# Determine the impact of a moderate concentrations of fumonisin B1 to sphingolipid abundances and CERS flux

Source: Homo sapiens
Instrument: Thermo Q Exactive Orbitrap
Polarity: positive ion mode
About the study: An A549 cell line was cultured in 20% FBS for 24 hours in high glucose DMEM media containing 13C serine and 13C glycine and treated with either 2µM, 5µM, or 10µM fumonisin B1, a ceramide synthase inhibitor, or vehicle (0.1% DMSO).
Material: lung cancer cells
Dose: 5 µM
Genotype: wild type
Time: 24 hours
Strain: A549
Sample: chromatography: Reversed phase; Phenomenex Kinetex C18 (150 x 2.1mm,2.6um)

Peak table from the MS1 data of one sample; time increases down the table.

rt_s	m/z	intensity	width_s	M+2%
725	730.538	3.0e5	5	-
725	1646.210	1.2e6	6	-
725	679.448	7.9e5	4	-
725	563.576	7.9e5	5	-
725	623.386	7.0e5	3	-
725	848.557	6.5e5	6	-
725	1586.152	5.7e5	4	-
725	1487.084	5.0e5	4	-
726	1535.182	1.7e6	13	-
726	814.613	1.2e6	4	-
726	587.551	7.3e5	5	-
726	707.541	4.9e5	9	-
726	321.173	4.0e5	5	-
726	1584.195	1.6e6	10	-
726	712.608	1.5e6	5	-
726	1602.143	5.2e5	5	-
726	807.609	5.1e5	9	-
726	1918.411	3.6e5	3	-
727	781.593	1.2e6	11	-
727	932.258	6.7e5	4	-
727	1493.077	5.4e5	6	-
727	1559.087	5.4e5	3	-
727	1926.923	3.4e5	2	-
727	772.612	1.8e6	7	-
727	788.332	1.5e6	5	-
727	1560.092	1.1e6	6	-
727	757.593	7.5e5	10	-
727	341.305	6.2e5	6	-
727	1548.133	6.2e5	9	-
727	597.524	5.8e5	5	-
727	2307.662	5.6e5	4	-
727	2281.654	4.6e5	3	-
727	805.359	4.4e5	4	-
727	2310.675	3.9e5	3	-
728	1518.087	1.5e6	5	-
728	1577.133	5.7e5	5	-
728	949.284	4.8e5	4	-
728	580.603	4.5e5	5	-
728	1919.403	4.3e5	3	-
728	1526.149	3.7e5	7	-
